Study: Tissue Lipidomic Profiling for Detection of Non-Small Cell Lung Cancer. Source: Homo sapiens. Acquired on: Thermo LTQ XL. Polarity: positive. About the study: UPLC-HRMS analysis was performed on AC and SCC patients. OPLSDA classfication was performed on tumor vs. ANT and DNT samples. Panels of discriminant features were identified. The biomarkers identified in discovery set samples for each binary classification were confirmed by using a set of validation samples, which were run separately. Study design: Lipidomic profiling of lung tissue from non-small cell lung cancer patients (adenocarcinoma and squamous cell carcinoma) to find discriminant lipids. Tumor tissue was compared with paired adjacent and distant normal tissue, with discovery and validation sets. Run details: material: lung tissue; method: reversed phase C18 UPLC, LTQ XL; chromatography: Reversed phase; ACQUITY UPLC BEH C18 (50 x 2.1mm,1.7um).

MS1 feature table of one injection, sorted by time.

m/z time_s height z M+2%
635.5063 925 3.3e3 - -
153.1015 925 3.0e3 - -
430.9122 925 2.8e3 - -
230.2470 925 2.1e3 - -
180.1013 925 2.1e3 - -
151.0345 925 1.7e3 - -
59.0485 926 5.0e4 - -
632.6309 926 3.0e4 1 8
218.1404 926 1.1e4 - -
666.5985 926 6.9e3 1 -
199.1327 926 5.5e3 - -
672.5891 926 3.1e3 - -
73.0640 926 2.3e3 - -
197.2870 926 1.9e3 - -
633.6436 927 8.2e3 - -
80.9472 927 4.2e3 - -
673.6024 927 3.0e3 - -
408.3342 927 2.4e3 - -
135.0022 927 2.3e3 - -
278.9381 927 2.0e3 - -
243.1782 927 2.0e3 - -
788.8183 927 1.9e3 - -
124.0392 927 1.8e3 - -
197.1289 928 1.4e4 - -
606.6145 928 1.1e4 1 -
225.1505 928 4.1e3 - -
646.5509 928 3.9e3 - -
671.5565 928 2.6e3 - -
123.1262 928 1.9e3 - -
339.3352 928 1.8e3 - -
772.2697 929 4.9e3 1 -
103.1132 929 3.4e3 - -
209.1551 929 3.0e3 - -
121.1198 930 1.5e4 - -
606.6246 930 6.7e3 - -
123.0931 930 3.0e3 - -
279.1675 930 2.4e3 - -
199.1338 931 8.8e3 - -
102.0894 931 6.8e3 - -
275.2768 931 3.1e3 - -
176.0912 931 3.1e3 - -
772.2814 931 3.0e3 - -
102.0939 931 3.0e3 - -
138.0907 931 2.9e3 - -
116.1063 931 2.1e3 - -
158.0809 931 1.9e3 - -
72.0709 932 7.6e4 - -
72.1824 932 2.9e4 - -
330.3396 932 5.7e3 - -
482.9509 932 4.7e3 - -
279.0928 932 3.6e3 - -
197.2829 932 2.6e3 - -
788.8038 932 2.1e3 - -
199.1488 932 1.8e3 - -
815.6987 933 5.9e4 1 12
69.0441 933 3.9e4 - -
630.6159 933 3.0e4 1 -
273.4902 933 7.3e3 - -
384.3398 933 6.1e3 - -
384.3600 933 5.7e3 - -
674.6058 933 5.3e3 1 -
138.0557 933 4.2e3 - -
188.1277 933 3.1e3 - -
186.0453 933 3.0e3 - -
111.0545 933 2.8e3 - -
180.0800 933 2.8e3 - -
197.1229 933 2.7e3 - -
773.2816 933 2.4e3 - -
372.2746 933 2.3e3 - -
60.4380 933 2.2e3 - -
96.0471 933 2.1e3 - -
218.2108 933 2.0e3 - -
78.0907 934 8.5e4 - -
114.0906 934 7.9e3 - -
244.1924 934 6.7e3 - -
201.1115 934 3.9e3 - -
279.1547 934 3.5e3 - -
176.1073 934 3.0e3 - -
120.0436 934 2.7e3 - -
117.1016 934 2.3e3 - -
79.0747 935 6.6e4 - -
88.0751 935 3.6e4 - -
197.2049 935 1.3e4 - -
88.1113 935 1.2e4 - -
199.1362 935 8.7e3 - -
651.6352 935 7.7e3 - -
69.1801 935 7.0e3 - -
672.6134 935 6.8e3 - -
907.2657 935 4.7e3 - -
906.2553 935 4.7e3 - -
483.4530 935 4.3e3 - -
90.0906 935 2.8e3 - -
53.5384 935 2.7e3 - -
591.4965 935 2.2e3 - -
644.5916 936 2.4e4 1 12
644.6023 936 1.0e4 1 28
151.0958 936 6.0e3 - -
907.2553 936 4.6e3 - -
70.9349 936 4.0e3 - -
174.9375 936 2.4e3 - -
